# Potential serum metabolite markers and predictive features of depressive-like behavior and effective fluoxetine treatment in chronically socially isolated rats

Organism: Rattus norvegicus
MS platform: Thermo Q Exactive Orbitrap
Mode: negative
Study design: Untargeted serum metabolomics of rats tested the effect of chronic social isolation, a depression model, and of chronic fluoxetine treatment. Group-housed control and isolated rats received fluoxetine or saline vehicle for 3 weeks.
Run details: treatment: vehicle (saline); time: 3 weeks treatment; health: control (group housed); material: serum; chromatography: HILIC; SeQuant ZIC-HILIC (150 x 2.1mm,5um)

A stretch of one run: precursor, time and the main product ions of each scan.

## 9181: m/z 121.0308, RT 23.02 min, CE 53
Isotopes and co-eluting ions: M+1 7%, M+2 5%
mz_array = [52.5180, 58.7933, 60.8378, 61.9883, 90.4139, 92.9210, 94.0305, 115.2312]
intensity_array = [3921, 4192, 3850, 8208, 4307, 4509, 10000, 4810]

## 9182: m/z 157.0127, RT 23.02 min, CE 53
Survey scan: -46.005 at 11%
mz_array = [70.0976, 89.0252, 91.9755, 132.9378]
intensity_array = [2798, 10000, 4050, 3528]

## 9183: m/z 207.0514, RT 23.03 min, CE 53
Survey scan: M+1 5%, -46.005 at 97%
mz_array = [52.8230, 53.9971, 56.6866, 57.0583, 57.4654, 57.9802, 71.2198, 74.3423, 89.7034, 108.3897, 121.4632, 125.2320, 152.3784, 177.3954]
intensity_array = [7217, 7095, 7256, 6689, 8423, 8276, 8765, 8691, 9590, 10000, 9014, 8447, 9321, 9780]

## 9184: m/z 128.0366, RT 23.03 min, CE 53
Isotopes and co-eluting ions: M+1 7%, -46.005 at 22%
mz_array = [53.4619, 56.2066, 56.4819, 85.0919, 96.5225, 99.0478, 109.3073, 128.0366]
intensity_array = [6299, 5923, 6689, 6494, 6621, 8169, 6758, 10000]

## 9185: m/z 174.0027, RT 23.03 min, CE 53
mz_array = [60.5145, 61.9882, 66.9454, 75.1270, 80.1432, 93.5658, 94.3461, 95.1461, 113.2867, 119.1963, 155.2788]
intensity_array = [996, 10000, 1349, 1149, 1243, 1281, 1214, 1267, 1305, 1195, 1259]

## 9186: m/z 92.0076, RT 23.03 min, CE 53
mz_array = [58.8463, 63.8909]
intensity_array = [10000, 9736]

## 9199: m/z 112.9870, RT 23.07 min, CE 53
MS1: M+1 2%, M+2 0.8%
mz_array = [63.1392, 67.0137, 68.9958, 79.3316, 86.4853, 88.3558, 112.9871]
intensity_array = [675, 572, 10000, 612, 580, 679, 1023]

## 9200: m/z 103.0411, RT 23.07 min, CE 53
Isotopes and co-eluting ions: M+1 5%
mz_array = [57.0343, 59.0137, 73.0298, 87.9260, 103.0413]
intensity_array = [5088, 10000, 9502, 4514, 9761]

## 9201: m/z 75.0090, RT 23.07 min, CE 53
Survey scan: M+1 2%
mz_array = [51.3929, 51.9615, 52.3829, 52.7070, 52.8608, 53.0381, 54.2417, 57.0143, 59.3525, 59.8565, 60.0718, 60.7341, 60.9260, 61.9759, 62.5341, 63.0663, 65.6533, 68.0635, 69.7623, 69.7664, 70.4873, 70.8356, 73.0422, 75.0089]
intensity_array = [470, 550, 487, 498, 487, 575, 487, 479, 490, 489, 543, 656, 453, 515, 670, 520, 597, 638, 685, 541, 681, 620, 517, 10000]

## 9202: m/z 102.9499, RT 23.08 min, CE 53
mz_array = [57.0343, 59.0137, 73.0295, 87.9260]
intensity_array = [2759, 10000, 2671, 4148]

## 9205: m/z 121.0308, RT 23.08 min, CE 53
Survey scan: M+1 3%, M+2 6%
mz_array = [60.8765, 77.6180, 121.0309]
intensity_array = [1418, 1786, 10000]

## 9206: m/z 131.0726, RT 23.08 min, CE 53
mz_array = [54.4364, 60.4209, 75.8289, 77.4877, 85.0664, 105.6717, 115.3606, 131.0727]
intensity_array = [3445, 3806, 3992, 4053, 8687, 4683, 4097, 10000]

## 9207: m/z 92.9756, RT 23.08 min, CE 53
mz_array = [78.8569]
intensity_array = [10000]

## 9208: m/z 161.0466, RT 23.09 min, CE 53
mz_array = [66.0950, 94.0928, 119.5816, 124.3891]
intensity_array = [7773, 10000, 9718, 8488]

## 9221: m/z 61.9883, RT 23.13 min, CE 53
mz_array = [61.9883]
intensity_array = [10000]

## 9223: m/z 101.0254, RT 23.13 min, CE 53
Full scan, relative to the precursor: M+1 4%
mz_array = [50.7453, 50.8129, 51.2125, 55.3021, 57.0191, 57.5367, 66.8828, 71.4573, 83.2824, 83.6869, 91.9764]
intensity_array = [8862, 8911, 9395, 8799, 8677, 8906, 9243, 9233, 9106, 9346, 10000]

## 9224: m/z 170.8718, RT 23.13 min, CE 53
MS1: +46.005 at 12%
mz_array = [51.0504, 87.8695, 126.8822, 130.0687, 152.1695]
intensity_array = [2334, 3020, 10000, 2805, 3079]

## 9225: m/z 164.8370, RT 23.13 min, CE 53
mz_array = [94.1207, 114.3968, 133.8481, 164.8366]
intensity_array = [8989, 8062, 7593, 10000]

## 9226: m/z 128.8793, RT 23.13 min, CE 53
mz_array = [54.8919, 63.4160, 84.9437, 128.8793]
intensity_array = [6123, 5200, 10000, 9146]

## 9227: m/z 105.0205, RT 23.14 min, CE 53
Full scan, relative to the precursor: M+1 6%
mz_array = [51.6915, 53.4206, 53.4412, 59.0136, 62.2271, 62.5175, 68.3638, 82.9023]
intensity_array = [7012, 7935, 6733, 10000, 7832, 7715, 7744, 8960]

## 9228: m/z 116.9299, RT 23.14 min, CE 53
mz_array = [71.0504, 73.0297, 91.9745, 99.9270, 116.9299]
intensity_array = [5459, 7378, 5972, 10000, 6143]

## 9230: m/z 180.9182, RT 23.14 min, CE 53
mz_array = [61.3468, 71.5076, 79.9710, 112.9328, 146.7919]
intensity_array = [8413, 8530, 9922, 8140, 10000]

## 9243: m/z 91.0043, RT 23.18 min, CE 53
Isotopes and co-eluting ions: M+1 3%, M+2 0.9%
mz_array = [57.0763, 71.9876, 79.0468]
intensity_array = [10000, 9827, 9430]

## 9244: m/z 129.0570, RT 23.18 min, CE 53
mz_array = [51.0701, 84.9436, 91.6048, 120.1983]
intensity_array = [2561, 10000, 2795, 2622]

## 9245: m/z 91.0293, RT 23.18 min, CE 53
mz_array = [53.8339, 76.3469, 77.3361, 91.0297]
intensity_array = [2629, 2744, 3071, 10000]

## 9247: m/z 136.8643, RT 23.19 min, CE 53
mz_array = [69.0701, 93.0355, 129.9984, 136.8639]
intensity_array = [2639, 7515, 2910, 10000]

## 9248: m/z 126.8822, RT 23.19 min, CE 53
mz_array = [59.0649, 82.9466, 91.9729, 101.0119, 126.8822]
intensity_array = [1777, 10000, 3101, 2252, 3638]

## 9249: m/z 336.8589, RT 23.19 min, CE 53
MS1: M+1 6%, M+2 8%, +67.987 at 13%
mz_array = [51.0230, 106.0778, 149.9125, 156.1889, 277.8250, 333.7705]
intensity_array = [9087, 9038, 8438, 9688, 9419, 10000]

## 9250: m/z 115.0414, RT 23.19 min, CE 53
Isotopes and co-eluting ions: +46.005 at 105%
mz_array = [50.9272, 52.1055, 54.2880, 67.0433]
intensity_array = [8945, 8608, 8350, 10000]

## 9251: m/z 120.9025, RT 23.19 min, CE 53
mz_array = [51.3199, 53.9121, 60.7967, 80.8503, 116.2752]
intensity_array = [7096, 8427, 7964, 10000, 9423]

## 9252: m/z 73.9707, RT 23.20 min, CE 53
mz_array = [54.7302, 58.0124, 58.7580, 65.4193, 66.8606]
intensity_array = [8760, 8936, 9570, 10000, 8823]

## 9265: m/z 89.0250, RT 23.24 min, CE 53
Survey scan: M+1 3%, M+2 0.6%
mz_array = [71.0139, 87.0094, 89.0251]
intensity_array = [302, 221, 10000]

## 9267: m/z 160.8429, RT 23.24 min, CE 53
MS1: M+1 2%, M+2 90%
mz_array = [53.4389, 59.0136, 78.2712, 91.9749, 120.1983, 129.5988, 131.7920, 139.3004, 160.8434]
intensity_array = [1217, 1891, 1556, 1376, 1378, 1467, 1348, 1324, 10000]

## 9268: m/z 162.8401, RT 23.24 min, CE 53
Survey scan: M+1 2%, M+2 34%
mz_array = [51.3618, 51.6123, 56.9629, 60.2422, 129.6800, 140.3234, 162.8401]
intensity_array = [771, 716, 756, 863, 972, 1114, 10000]

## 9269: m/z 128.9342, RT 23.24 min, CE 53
mz_array = [75.9259, 84.9437, 123.9142]
intensity_array = [3079, 10000, 3145]

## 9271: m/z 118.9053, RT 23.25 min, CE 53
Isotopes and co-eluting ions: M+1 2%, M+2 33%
mz_array = [57.3406, 70.1622, 75.6576, 88.9680, 114.0227, 114.0973]
intensity_array = [9644, 9922, 7783, 7744, 10000, 9453]

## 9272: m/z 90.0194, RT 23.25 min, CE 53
mz_array = [53.5754]
intensity_array = [10000]

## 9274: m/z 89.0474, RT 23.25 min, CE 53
mz_array = [71.0139, 87.0094]
intensity_array = [10000, 7962]

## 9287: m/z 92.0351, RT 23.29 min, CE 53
mz_array = [57.4693, 77.2566, 92.0353]
intensity_array = [509, 428, 10000]

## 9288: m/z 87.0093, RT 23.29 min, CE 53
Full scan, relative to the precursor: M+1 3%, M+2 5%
mz_array = [52.5289, 57.3699, 59.0136, 62.8410, 65.6040, 71.2685, 73.8799, 87.0093]
intensity_array = [2451, 2344, 2627, 2913, 2512, 2825, 2766, 10000]

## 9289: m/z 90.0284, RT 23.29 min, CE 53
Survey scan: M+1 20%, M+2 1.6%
mz_array = [53.4738, 55.9458, 58.3623, 62.5828, 62.8382, 84.9697, 85.7723, 90.0285]
intensity_array = [576, 548, 664, 688, 540, 703, 730, 10000]

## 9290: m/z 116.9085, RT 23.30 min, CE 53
mz_array = [73.0296, 91.9733, 99.9266]
intensity_array = [6128, 4971, 10000]

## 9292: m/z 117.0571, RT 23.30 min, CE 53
mz_array = [65.0914, 70.0003, 73.0297, 99.9268]
intensity_array = [4387, 4863, 9033, 10000]

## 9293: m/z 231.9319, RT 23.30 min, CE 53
mz_array = [51.9587, 56.4732, 56.7807, 69.0144, 70.4524, 72.4000, 86.7232, 191.1554]
intensity_array = [6523, 8394, 7524, 7627, 7178, 7671, 10000, 9116]

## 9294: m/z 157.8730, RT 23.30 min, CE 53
mz_array = [57.9756, 70.3127, 79.6940, 82.1946, 87.9228, 135.2123]
intensity_array = [10000, 2111, 1484, 1517, 1875, 1565]

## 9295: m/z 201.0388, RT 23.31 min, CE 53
mz_array = [55.9424, 71.5226, 72.5967, 89.0252, 91.9733]
intensity_array = [2327, 2366, 1932, 10000, 2805]

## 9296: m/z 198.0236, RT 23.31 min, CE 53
mz_array = [51.3251, 52.4718, 54.7074, 60.3962, 65.5490, 94.7208, 130.9609, 155.0187, 190.5956, 192.6939, 198.0240]
intensity_array = [5049, 5098, 5117, 5728, 7095, 6123, 7065, 7534, 6216, 5938, 10000]

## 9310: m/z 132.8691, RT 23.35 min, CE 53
mz_array = [62.0907, 62.8554, 91.8355, 114.1475, 132.8692]
intensity_array = [620, 587, 598, 761, 10000]

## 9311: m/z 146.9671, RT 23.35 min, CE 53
mz_array = [55.9332, 58.9588, 61.9882, 87.9258, 102.9498, 113.9053, 121.9389]
intensity_array = [319, 746, 10000, 1714, 1506, 373, 444]

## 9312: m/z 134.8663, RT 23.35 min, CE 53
mz_array = [72.6818, 73.8727, 88.5380, 92.9696, 134.8668]
intensity_array = [820, 798, 762, 837, 10000]

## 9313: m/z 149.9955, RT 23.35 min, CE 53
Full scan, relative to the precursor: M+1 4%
mz_array = [67.9152, 91.8838, 102.0327, 106.0056]
intensity_array = [10000, 9595, 9546, 9155]
